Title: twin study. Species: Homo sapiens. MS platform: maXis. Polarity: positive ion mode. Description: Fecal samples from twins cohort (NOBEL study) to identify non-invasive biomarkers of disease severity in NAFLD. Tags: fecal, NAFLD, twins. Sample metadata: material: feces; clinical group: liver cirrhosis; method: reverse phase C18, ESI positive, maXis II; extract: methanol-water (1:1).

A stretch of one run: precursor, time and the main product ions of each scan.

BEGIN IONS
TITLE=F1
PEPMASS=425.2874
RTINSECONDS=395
120.997 5
149.086 8
151.077 6
159.118 12
166.088 8
197.116 6
199.124 6
374.740 7
423.232 5
425.284 100
END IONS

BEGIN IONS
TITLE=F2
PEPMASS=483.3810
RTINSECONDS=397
173.118 5
174.078 5
187.041 4
194.120 6
310.246 5
352.164 5
464.388 38
465.401 12
481.376 9
483.379 100
END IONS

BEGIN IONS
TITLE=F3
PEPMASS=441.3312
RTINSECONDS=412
125.106 3
144.977 3
165.089 3
169.147 3
221.064 3
305.281 7
439.239 3
439.324 4
439.357 3
441.333 100
END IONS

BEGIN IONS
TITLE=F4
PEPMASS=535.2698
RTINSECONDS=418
389.180 9
404.195 11
405.202 13
407.224 14
419.222 15
420.227 12
435.255 12
447.217 18
507.276 12
535.268 100
END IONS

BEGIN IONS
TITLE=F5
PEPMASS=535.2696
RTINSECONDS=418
389.175 18
405.204 21
407.217 15
419.220 31
433.199 23
434.242 12
435.251 19
447.223 19
448.233 13
535.271 100
END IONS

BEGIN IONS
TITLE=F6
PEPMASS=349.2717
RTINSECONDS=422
119.087 4
123.022 4
124.075 3
151.112 2
346.700 2
347.309 6
349.271 100
END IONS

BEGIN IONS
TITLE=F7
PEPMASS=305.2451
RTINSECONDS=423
81.071 89
132.103 63
163.087 63
167.106 71
180.098 100
259.141 63
278.097 74
284.154 66
289.165 66
295.974 66
END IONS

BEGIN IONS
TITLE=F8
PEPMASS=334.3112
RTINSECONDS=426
81.035 13
133.103 7
220.880 8
224.096 6
250.250 6
265.234 4
331.752 4
334.311 100
END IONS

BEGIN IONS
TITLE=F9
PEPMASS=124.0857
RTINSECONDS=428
124.035 8
124.086 100
END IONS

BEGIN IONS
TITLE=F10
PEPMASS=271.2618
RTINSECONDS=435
85.098 12
89.053 5
93.070 10
135.105 6
149.096 6
176.148 7
177.164 12
219.205 6
229.223 11
271.264 100
END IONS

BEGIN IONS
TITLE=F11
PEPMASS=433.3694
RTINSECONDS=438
123.080 7
150.065 2
151.075 100
152.079 4
177.091 3
191.107 23
205.122 10
415.358 2
416.358 3
433.368 15
END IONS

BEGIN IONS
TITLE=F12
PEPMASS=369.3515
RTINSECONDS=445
111.114 23
135.117 7
149.130 14
161.130 13
179.107 9
219.211 10
229.190 8
259.241 16
365.154 8
369.354 100
END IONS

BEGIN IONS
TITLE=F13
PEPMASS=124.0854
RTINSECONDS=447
124.027 5
124.086 100
END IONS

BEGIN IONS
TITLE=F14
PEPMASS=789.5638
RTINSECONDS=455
357.278 3
358.278 3
397.271 21
398.275 5
415.281 22
416.285 6
433.293 4
434.294 1
787.550 1
789.564 100
END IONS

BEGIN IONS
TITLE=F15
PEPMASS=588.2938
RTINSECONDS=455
213.101 7
227.119 6
242.140 5
273.157 17
288.148 18
299.137 9
301.155 100
302.157 16
586.425 15
588.295 9
END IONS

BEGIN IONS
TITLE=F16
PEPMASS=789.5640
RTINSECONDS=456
357.280 2
358.280 3
397.271 16
398.274 5
399.281 1
415.281 17
416.287 4
433.297 3
787.550 2
789.564 100
END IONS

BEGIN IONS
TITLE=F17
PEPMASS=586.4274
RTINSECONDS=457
213.138 10
214.145 16
273.122 19
288.147 31
299.137 14
301.155 100
302.159 23
568.414 30
569.418 21
586.423 60
END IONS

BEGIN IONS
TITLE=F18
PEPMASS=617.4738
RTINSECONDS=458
175.085 10
199.016 12
228.914 11
265.104 17
279.170 13
513.804 13
597.406 12
614.437 19
615.455 62
617.477 100
END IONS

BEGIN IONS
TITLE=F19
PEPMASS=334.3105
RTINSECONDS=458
81.072 1
82.066 1
89.075 2
95.088 1
123.117 2
151.149 1
198.032 1
205.078 1
218.866 2
334.311 100
END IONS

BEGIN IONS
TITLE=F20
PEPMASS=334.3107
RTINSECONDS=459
96.081 1
154.103 1
162.911 1
179.111 1
228.124 1
251.127 1
275.911 1
317.295 1
318.179 1
334.311 100
END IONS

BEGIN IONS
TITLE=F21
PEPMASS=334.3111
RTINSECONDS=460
131.059 2
145.103 2
196.092 3
217.074 3
247.138 4
258.089 5
277.849 3
317.284 3
319.151 4
334.311 100
END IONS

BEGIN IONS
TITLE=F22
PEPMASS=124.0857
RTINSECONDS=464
83.058 11
84.043 9
116.974 8
124.085 100
END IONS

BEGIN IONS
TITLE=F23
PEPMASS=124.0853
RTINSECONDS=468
107.057 9
124.084 100
END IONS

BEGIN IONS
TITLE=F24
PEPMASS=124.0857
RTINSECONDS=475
107.060 9
124.084 100
END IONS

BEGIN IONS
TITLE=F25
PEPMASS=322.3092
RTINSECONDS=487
124.111 8
199.141 9
209.049 10
210.100 9
252.278 12
304.293 5
322.311 100
END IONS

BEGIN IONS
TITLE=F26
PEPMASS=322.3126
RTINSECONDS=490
100.073 40
191.075 68
233.154 34
250.120 48
294.316 100
END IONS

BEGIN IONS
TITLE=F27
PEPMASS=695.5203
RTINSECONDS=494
149.152 6
160.122 6
181.087 7
192.105 4
281.304 4
395.254 12
435.160 4
693.468 5
693.507 8
695.522 100
END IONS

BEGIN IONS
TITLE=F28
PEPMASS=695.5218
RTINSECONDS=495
173.131 5
195.004 4
265.103 4
332.224 5
337.242 4
355.257 11
356.281 9
414.310 6
693.510 8
695.522 100
END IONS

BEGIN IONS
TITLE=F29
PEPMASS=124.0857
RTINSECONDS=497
107.056 9
124.089 100
END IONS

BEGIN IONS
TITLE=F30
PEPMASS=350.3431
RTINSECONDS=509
84.081 11
86.062 10
86.096 10
96.079 8
202.014 8
210.220 6
247.170 8
266.285 6
322.345 17
350.342 100
END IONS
